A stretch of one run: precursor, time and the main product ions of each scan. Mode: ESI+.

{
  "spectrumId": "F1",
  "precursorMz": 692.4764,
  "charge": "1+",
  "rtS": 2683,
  "peaks": [[184.0155,9999],[198.0101,9359],[633.4698,1669],[184.9740,942],[468.3890,793],[674.4946,734],[308.1288,565],[186.0779,401],[634.4966,399],[385.2683,381],[166.0854,315]]
}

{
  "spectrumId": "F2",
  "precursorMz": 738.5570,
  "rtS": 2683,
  "peaks": [[680.5210,9999],[597.5157,6098],[679.5433,3713],[184.0909,3178],[700.4840,2243],[720.5874,1753],[701.5951,1666],[468.4091,1474],[569.4302,1107],[706.6925,740],[721.5536,576],[313.2061,561],[729.2322,464],[677.9849,428],[555.5343,411],[681.2782,372],[675.6207,369]]
}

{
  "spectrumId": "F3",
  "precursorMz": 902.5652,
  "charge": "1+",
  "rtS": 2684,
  "peaks": [[842.6232,9999],[884.6615,7358],[625.5953,6196],[885.7529,5346],[678.6846,5009],[603.5336,3120],[643.1697,2910],[184.0690,2832],[629.5782,2795],[843.5436,2632],[575.6600,2416],[456.4221,2201],[493.4239,2104],[624.5758,1981],[804.5757,1920],[717.7496,1808],[469.2790,1676],[434.4111,1505],[866.3984,1427],[560.4016,1394],[224.1183,1238],[870.6952,1238]]
}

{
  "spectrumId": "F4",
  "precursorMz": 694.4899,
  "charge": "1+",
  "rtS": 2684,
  "peaks": [[184.0223,9999],[635.4698,6108],[198.0408,2159],[511.5510,1300],[468.4248,1164],[634.5133,1146],[199.0841,892],[553.5381,688],[184.9006,608],[676.5068,566],[509.4421,493],[636.3594,438],[495.4888,342]]
}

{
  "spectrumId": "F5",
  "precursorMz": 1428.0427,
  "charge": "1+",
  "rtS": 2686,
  "peaks": [[750.5665,9999],[678.4895,8769],[496.3035,2176],[764.6908,1603],[692.5054,1323],[1173.8922,782],[1368.9937,666],[679.5104,610],[749.5361,570],[478.3027,540],[933.6649,526],[861.6552,328]]
}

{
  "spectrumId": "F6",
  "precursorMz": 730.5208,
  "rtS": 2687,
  "peaks": [[184.0100,9999],[184.9551,3098],[185.9693,1113],[712.3671,634],[671.5333,486],[700.4801,365]]
}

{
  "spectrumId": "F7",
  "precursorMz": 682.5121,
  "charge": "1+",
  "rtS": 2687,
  "peaks": [[184.0718,9999],[186.0761,5722],[185.0754,4797],[187.0797,1485]]
}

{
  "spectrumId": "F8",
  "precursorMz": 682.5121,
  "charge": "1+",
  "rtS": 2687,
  "peaks": [[184.0208,9999],[186.0220,6493],[185.0486,5761],[187.0114,1929],[188.0912,372]]
}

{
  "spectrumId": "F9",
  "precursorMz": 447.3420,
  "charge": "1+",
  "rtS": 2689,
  "peaks": [[289.0849,9999],[141.0573,6977],[307.1425,2003],[85.1217,1918],[99.1003,1874],[149.0209,420]]
}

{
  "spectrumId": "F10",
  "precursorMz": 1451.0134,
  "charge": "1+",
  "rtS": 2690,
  "peaks": [[773.6389,9999],[678.6105,8139],[772.6039,7748],[679.5822,7045],[1391.9567,1355],[1198.9014,991],[1111.9246,830],[714.8599,809],[693.7404,739],[787.6381,719],[845.6484,708],[680.2254,679],[786.7451,662],[764.6949,602],[1176.9351,574],[691.6485,558],[717.7679,496],[1433.0765,493],[1363.2307,493],[784.5375,475],[701.5236,464],[1174.8314,449]]
}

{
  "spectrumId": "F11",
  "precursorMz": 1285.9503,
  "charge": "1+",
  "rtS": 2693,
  "peaks": [[679.5023,9999],[678.5311,8490],[608.4620,5107],[609.4695,4619],[782.5981,4028],[781.6094,2632],[591.4799,1008],[590.4634,873],[623.5612,810],[622.6074,735],[693.5480,710],[692.5488,608],[1228.0157,563],[680.1186,319]]
}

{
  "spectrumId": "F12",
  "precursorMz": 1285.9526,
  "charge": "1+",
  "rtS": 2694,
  "peaks": [[184.0719,9999],[608.4605,1454],[104.1064,1263],[678.5007,370],[590.4503,337]]
}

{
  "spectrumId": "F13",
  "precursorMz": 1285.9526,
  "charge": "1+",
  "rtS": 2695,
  "peaks": [[678.5250,9999],[608.4601,5883],[781.6053,4079],[590.4668,1181],[622.5342,850],[692.5385,757],[791.5984,397]]
}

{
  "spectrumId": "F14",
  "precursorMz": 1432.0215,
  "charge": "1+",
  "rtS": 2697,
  "peaks": [[755.5345,9999],[754.5288,8461],[678.5031,8276],[679.4873,7416],[769.6281,1503],[768.6854,1128],[692.6267,969],[693.6219,926],[1374.0859,761],[862.6202,751],[938.6398,597],[937.5222,510],[767.9700,322],[756.5903,317],[861.4635,312]]
}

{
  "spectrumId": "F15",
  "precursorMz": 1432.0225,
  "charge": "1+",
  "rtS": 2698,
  "peaks": [[754.5305,9999],[678.5115,7294],[692.5425,1268],[768.6229,1219],[1373.0463,641],[753.6030,622],[937.6447,567],[679.5721,558],[755.4136,405],[861.5913,312]]
}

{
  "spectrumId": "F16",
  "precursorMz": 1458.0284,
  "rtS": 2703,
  "peaks": [[779.5590,9999],[780.5501,7909],[679.5409,7406],[678.5027,5473],[778.5449,4760],[680.5186,3349],[793.6630,1262],[794.6384,1076],[1398.8384,918],[693.5386,914],[692.5991,908],[792.5834,770],[962.6508,676],[963.7288,503],[863.6611,439],[694.6088,426],[862.6680,387],[861.6176,378]]
}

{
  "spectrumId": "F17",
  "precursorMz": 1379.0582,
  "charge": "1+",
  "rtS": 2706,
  "peaks": [[701.5758,9999],[861.5872,9794],[678.5309,7885],[700.5634,4340],[692.5337,1251],[641.4320,806],[642.4465,656],[517.4417,646],[518.4622,426],[693.5566,399],[1040.4386,310]]
}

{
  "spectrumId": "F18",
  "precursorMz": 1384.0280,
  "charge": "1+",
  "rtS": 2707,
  "peaks": [[678.4808,9999],[706.6406,9872],[705.7892,2010],[679.4921,1733],[692.6594,1603],[720.6042,1498],[861.6776,1372],[862.6697,685],[1325.0829,613],[703.5728,528],[889.6437,487],[1045.0579,373]]
}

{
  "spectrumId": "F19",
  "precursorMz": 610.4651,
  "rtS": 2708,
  "peaks": [[592.4996,9999],[355.0423,1418],[184.0218,1372],[591.5559,810],[185.0140,450],[593.1523,355]]
}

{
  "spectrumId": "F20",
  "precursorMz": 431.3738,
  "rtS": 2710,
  "peaks": [[165.0294,9999],[166.0220,7963],[413.3367,5590],[403.3863,4731],[166.9798,3535],[206.0419,2500],[205.0874,2142],[402.3354,1949],[164.0388,1632],[163.0409,1416],[320.8190,1394],[207.0618,1263],[220.0528,1147],[412.3344,1078],[192.1239,940],[191.1045,933],[375.2704,701],[178.0798,680],[176.0709,672],[290.1424,624],[177.0132,611],[248.1365,594]]
}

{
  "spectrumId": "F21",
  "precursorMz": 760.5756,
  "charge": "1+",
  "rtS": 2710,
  "peaks": [[575.5312,9999],[184.0312,8344],[450.3242,3488],[700.5397,3381],[619.5131,1745],[532.3591,1152],[422.2794,994],[478.3712,619],[504.3351,466],[495.4339,429]]
}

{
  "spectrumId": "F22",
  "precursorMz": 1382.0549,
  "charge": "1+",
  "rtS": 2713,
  "peaks": [[862.6152,9999],[863.5815,9106],[679.5540,8183],[702.5689,7685],[703.5703,7280],[680.5068,6596],[678.5042,5156],[864.6536,4089],[704.5415,3540],[701.6213,3398],[861.5603,3354],[681.5231,2120],[693.5756,1166],[694.4596,701],[692.6056,578],[717.7015,388],[1323.0392,334],[1042.2037,305]]
}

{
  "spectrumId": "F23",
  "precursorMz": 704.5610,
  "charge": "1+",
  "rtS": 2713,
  "peaks": [[184.0719,9999],[185.0754,2646],[186.0762,2073],[124.9990,339],[187.0800,306]]
}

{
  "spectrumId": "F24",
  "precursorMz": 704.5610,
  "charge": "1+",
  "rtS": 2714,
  "peaks": [[183.9955,9999],[184.9778,3430],[185.9976,2744],[686.5102,1322],[645.4498,429],[186.9587,400]]
}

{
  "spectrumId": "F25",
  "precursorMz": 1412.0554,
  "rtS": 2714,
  "peaks": [[734.6029,9999],[678.5106,8295],[692.5323,1443],[748.6003,1273],[733.5938,1045],[679.6134,856],[1353.0482,674],[917.7092,554],[680.4851,497],[861.7322,493],[732.6074,450]]
}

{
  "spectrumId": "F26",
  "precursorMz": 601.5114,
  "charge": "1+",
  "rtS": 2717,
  "peaks": [[601.5190,9999],[313.2260,5009],[319.2284,4606],[265.1937,4255],[263.1906,2539],[527.5264,1831],[247.2952,1379],[345.3521,1262],[163.1631,935],[545.5851,808],[135.0610,779],[245.2997,778],[314.3082,724],[149.1684,696],[321.2604,672],[189.1955,607],[147.1296,582],[339.2830,549],[145.1475,546],[509.5635,511],[173.1140,481],[175.0683,476]]
}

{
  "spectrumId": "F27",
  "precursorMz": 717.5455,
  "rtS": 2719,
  "peaks": [[183.9903,9999],[658.4082,2776],[699.5004,1665],[185.0248,427]]
}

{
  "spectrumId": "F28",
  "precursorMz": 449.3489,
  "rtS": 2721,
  "peaks": [[291.0782,9999],[290.0901,8476],[141.0402,7172],[142.1441,5903],[289.0913,4079],[85.0698,2182],[99.0873,1897],[309.1255,1794],[308.2145,1543],[143.0970,1510],[431.3102,1116],[100.1385,1020],[391.2981,662],[307.1394,475],[148.9169,333],[313.2293,323]]
}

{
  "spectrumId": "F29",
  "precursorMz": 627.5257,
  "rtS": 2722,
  "peaks": [[345.2635,9999],[342.3009,7529],[341.2886,6254],[343.3203,5214],[265.2358,3440],[339.2901,2602],[340.2666,2474],[163.1625,1993],[609.5244,1849],[289.2573,1618],[553.5406,1343],[184.1520,1152],[201.1916,1136],[271.2686,1136],[610.4258,1124],[321.2578,1070],[161.1195,1042],[145.0577,1003],[147.1140,958],[187.1366,869],[314.3134,858],[571.6174,816]]
}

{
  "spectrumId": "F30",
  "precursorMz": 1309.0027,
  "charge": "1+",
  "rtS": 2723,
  "peaks": [[701.5558,9999],[791.5034,5224],[608.4446,4553],[804.6366,2330],[590.4989,1082],[622.5405,489]]
}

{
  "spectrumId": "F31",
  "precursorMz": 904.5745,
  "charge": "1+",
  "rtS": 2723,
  "peaks": [[679.5801,9999],[886.7545,3415],[678.5341,2793],[846.5813,2583],[599.5100,2575],[860.0851,1582],[700.5365,1052],[747.5045,998],[763.5789,995],[655.7654,909],[809.6198,848],[710.6661,742],[868.8672,722],[810.2280,711],[782.7670,666],[885.6539,641],[509.2411,629],[649.5603,599],[230.1812,599],[690.5319,574],[631.8312,536],[811.7101,525]]
}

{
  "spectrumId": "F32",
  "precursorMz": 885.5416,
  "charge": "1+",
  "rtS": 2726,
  "peaks": [[184.0717,9999],[341.3033,1878],[341.2451,1503],[185.0754,1108],[625.5125,944],[285.2206,607],[104.1059,557],[267.2095,527],[369.2755,447],[313.2699,424]]
}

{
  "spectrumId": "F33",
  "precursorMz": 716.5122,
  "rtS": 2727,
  "peaks": [[183.9531,9999],[657.4050,7826],[533.4426,1876],[698.5323,552]]
}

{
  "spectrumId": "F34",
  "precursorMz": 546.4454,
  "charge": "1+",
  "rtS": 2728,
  "peaks": [[447.3935,9999],[529.4161,5893],[528.4372,2641],[486.3813,1144],[511.4384,1069],[510.3717,845],[346.2279,478],[184.1226,443],[485.4908,428],[469.3463,417],[413.4509,398],[487.3229,392],[488.4118,380],[530.3785,378],[213.2449,357],[406.3399,357]]
}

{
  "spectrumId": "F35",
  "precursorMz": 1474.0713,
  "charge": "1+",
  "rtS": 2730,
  "peaks": [[796.6559,9999],[956.6063,8808],[678.6033,5756],[702.6324,5380],[773.6573,5268],[701.5959,5048],[772.5887,4711],[795.5133,3972],[955.7277,3342],[794.7048,2507],[787.6023,1093],[680.5613,934],[786.6693,921],[810.7812,831],[754.7822,792],[1415.1595,787],[700.7387,740],[715.6853,690],[1217.6790,648],[1343.2395,599],[1222.0134,594],[1419.0797,593]]
}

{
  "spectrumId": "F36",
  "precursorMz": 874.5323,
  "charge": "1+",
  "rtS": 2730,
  "peaks": [[689.7411,9999],[680.4889,9164],[614.6335,6293],[679.5869,3359],[856.6069,1861],[184.0474,1691],[815.4418,1506],[678.7329,1478],[675.5686,1120],[689.0148,886],[857.6139,886],[787.5953,763],[327.2180,491],[577.4579,483],[185.0225,466],[622.5319,439],[264.2908,436],[613.5753,435],[532.6263,409],[186.8434,377],[682.4034,339],[691.5740,339]]
}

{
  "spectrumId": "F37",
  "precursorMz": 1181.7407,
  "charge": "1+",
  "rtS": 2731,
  "peaks": [[874.8704,9999],[873.9821,5590],[872.6823,4741],[926.7888,4240],[791.4059,3171],[1119.7797,2949],[532.4257,2722],[711.4749,2688],[890.7368,2065],[531.7070,1958],[481.4485,1842],[548.6248,1755],[1164.1038,1687],[893.6486,1592],[550.5558,1483],[935.8716,1133],[1108.9166,996],[282.2259,904],[1121.9164,850],[714.7621,802],[426.2827,747],[643.5120,665]]
}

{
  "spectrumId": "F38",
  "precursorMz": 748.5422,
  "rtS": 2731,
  "peaks": [[184.0024,9999],[730.5454,4355],[563.5895,2116],[496.3384,796],[364.2508,737],[689.4955,735],[607.4893,543],[565.6125,507],[385.3256,392]]
}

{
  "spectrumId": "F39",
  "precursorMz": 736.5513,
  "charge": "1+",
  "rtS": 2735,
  "peaks": [[595.4523,9999],[678.5194,5580],[184.0563,1258],[596.3131,702]]
}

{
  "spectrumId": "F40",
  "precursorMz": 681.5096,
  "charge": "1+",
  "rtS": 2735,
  "peaks": [[184.0719,9999],[185.0755,3757],[186.0761,3235],[187.0798,538]]
}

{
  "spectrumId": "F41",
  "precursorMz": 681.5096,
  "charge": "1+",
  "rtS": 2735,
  "peaks": [[184.0412,9999],[185.0160,5068],[186.0021,3967],[186.9955,632]]
}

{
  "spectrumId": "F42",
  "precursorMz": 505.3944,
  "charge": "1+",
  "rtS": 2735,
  "peaks": [[460.3879,9999],[282.1118,5668],[360.9752,5424],[487.4692,4470],[131.0491,3859],[489.1122,3691],[403.8188,3213],[431.0769,3191],[462.4090,2690],[436.3934,2468],[447.4658,2430],[349.4005,2313],[347.3221,2307],[193.1215,2146],[435.4704,2059],[297.1296,2018],[361.8021,1835],[475.7775,1811],[470.2268,1577],[408.2203,1571],[417.0308,1263],[366.0270,1036]]
}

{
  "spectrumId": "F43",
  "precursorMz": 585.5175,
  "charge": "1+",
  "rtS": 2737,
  "peaks": [[269.1855,9999],[281.2837,3247],[203.1369,3130],[287.1806,2815],[353.3984,1708],[225.1789,1610],[271.3272,1478],[299.2742,1272],[201.2113,1205],[185.1728,1147],[567.4359,1116],[157.1098,1037],[155.0604,889],[199.1465,843],[171.1265,743],[395.4152,691],[227.1387,685],[187.1283,640],[131.0473,623],[159.1655,616],[421.4940,584],[133.1165,559]]
}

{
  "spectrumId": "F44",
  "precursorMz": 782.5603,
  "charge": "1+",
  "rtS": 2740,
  "peaks": [[183.9879,9999],[641.4972,6699],[700.4763,3630],[724.4924,3039],[723.5344,1451],[764.5085,1256],[544.3890,1063],[664.5448,594],[765.5392,582],[597.4791,486],[487.3505,432]]
}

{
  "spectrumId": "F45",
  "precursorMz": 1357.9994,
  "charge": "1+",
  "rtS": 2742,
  "peaks": [[679.5238,9999],[678.5166,7333],[680.5039,5009],[693.5312,1283],[692.5081,788],[694.5715,705],[862.5388,619],[863.6700,506],[1299.0065,403]]
}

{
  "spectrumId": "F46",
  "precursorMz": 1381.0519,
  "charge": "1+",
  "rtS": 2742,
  "peaks": [[862.5944,9999],[679.5677,8012],[702.5625,6659],[863.5881,5742],[861.6605,5034],[678.5611,4990],[701.5469,4416],[703.5762,3701],[680.5596,3281],[693.5310,558],[692.6566,531],[694.5443,383],[716.6083,361]]
}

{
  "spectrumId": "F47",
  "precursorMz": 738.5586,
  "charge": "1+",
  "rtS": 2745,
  "peaks": [[597.4495,9999],[596.4572,1344],[183.9886,1091],[680.4978,983],[595.4774,856],[679.4194,412]]
}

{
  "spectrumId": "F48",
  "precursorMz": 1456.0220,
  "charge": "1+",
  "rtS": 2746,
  "peaks": [[778.5190,9999],[678.5138,8002],[937.6152,1470],[755.6147,1227],[792.5383,1192],[938.6613,1013],[692.6041,980],[701.6390,760],[754.6410,760],[702.6381,586],[861.5697,531],[961.6030,468]]
}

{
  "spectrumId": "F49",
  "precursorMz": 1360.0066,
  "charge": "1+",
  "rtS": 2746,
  "peaks": [[184.0717,9999],[185.0753,2265],[186.0760,1277],[124.9989,707],[98.9835,335]]
}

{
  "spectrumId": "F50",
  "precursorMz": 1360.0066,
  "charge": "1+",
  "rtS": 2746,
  "peaks": [[680.5221,9999],[679.5240,8329],[681.5156,7226],[678.5122,3208],[682.5172,2402],[694.5078,1676],[693.6109,1316],[695.5055,1141],[863.7504,646],[864.5920,630],[1300.9937,568],[865.6149,372],[692.6085,329],[862.6450,310]]
}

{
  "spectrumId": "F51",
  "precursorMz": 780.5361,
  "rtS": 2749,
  "peaks": [[183.9792,9999],[184.9724,2248],[563.5970,1301],[185.9627,879],[762.5293,764],[422.2803,541],[639.4796,527],[396.2674,502],[721.5796,415],[623.5354,405],[593.4290,350]]
}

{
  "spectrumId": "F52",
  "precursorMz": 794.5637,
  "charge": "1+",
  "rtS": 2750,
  "peaks": [[184.0163,9999],[609.5015,8988],[339.2405,1075],[735.5685,841],[653.5099,756],[776.4821,379],[623.5974,343],[736.4926,305]]
}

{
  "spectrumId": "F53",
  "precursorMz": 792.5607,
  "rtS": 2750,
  "peaks": [[385.2424,9999],[651.6212,5449],[774.5321,3947],[183.9808,3603],[408.2360,2082],[310.2481,2041],[607.6202,1561],[575.5590,1084],[734.6121,978],[385.8557,700],[732.5382,624],[733.4861,621],[621.5891,583],[390.2524,467],[606.9686,411],[437.3101,404],[403.2528,374],[775.5848,327]]
}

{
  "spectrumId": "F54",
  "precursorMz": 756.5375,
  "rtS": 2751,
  "peaks": [[183.9868,9999],[697.4277,1870],[184.9727,1852],[615.5024,804],[185.9922,638],[573.5291,480],[738.6416,358],[261.9274,332]]
}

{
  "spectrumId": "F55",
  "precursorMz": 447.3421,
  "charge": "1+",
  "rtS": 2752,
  "peaks": [[289.0972,9999],[141.0329,6318],[307.1094,2333],[85.1055,1681],[288.2581,716],[148.9820,540]]
}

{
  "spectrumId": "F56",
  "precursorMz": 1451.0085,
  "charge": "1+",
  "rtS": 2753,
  "peaks": [[772.5981,9999],[773.6102,9272],[678.4672,7983],[679.5687,7226],[750.6113,2025],[692.6438,1209],[693.5751,1188],[932.8807,1074],[786.8374,960],[749.6959,752],[933.6531,735],[787.7274,699],[701.7101,496],[931.7559,464],[702.7007,424],[650.9230,409],[748.5849,396],[955.6302,391],[1392.1146,385],[1099.9019,384],[861.5825,368],[734.7399,317]]
}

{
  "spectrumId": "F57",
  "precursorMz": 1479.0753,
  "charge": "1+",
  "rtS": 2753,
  "peaks": [[961.5887,9999],[778.5454,8393],[701.5582,4841],[801.7141,1026],[800.7223,991],[792.6329,913],[678.5543,703],[679.5548,524],[962.4865,394]]
}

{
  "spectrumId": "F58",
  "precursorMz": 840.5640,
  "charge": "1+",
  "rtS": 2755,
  "peaks": [[655.6195,9999],[822.6445,1708],[184.0766,1324],[781.6217,1125],[780.7072,771],[654.7849,680],[808.7004,638],[653.6622,635],[569.4860,592],[671.7054,409],[623.6287,389],[535.5767,305]]
}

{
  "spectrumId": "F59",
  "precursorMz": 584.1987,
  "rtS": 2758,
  "peaks": [[535.1570,9999],[237.0574,1958],[239.0557,1319],[238.0238,677],[534.3524,627],[535.7827,495],[373.0816,463]]
}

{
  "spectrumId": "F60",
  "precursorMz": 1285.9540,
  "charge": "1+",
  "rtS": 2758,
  "peaks": [[184.0718,9999],[608.4606,1462],[104.1064,1018],[678.4997,363],[124.9989,326],[590.4490,320]]
}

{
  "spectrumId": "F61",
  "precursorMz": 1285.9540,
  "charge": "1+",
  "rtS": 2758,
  "peaks": [[678.4830,9999],[608.4263,5912],[781.5813,3842],[590.4449,1064],[622.5418,1060],[692.5177,707],[791.5381,321]]
}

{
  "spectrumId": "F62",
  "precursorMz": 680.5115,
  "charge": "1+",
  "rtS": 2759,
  "peaks": [[184.0719,9999],[185.0755,2822],[186.0761,1329]]
}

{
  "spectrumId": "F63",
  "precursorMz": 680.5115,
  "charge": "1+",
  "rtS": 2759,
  "peaks": [[183.9972,9999],[185.0066,2883],[186.0240,1252]]
}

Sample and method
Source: Mus musculus
Study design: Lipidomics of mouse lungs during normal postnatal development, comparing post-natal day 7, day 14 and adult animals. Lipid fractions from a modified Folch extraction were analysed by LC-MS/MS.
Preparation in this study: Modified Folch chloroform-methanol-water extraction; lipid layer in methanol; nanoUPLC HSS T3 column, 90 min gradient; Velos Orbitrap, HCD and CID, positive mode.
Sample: strain: C57BL/6J; method: LC-MS/MS lipidomics, HSS T3 column, Velos Orbitrap, positive mode; material: lung
Data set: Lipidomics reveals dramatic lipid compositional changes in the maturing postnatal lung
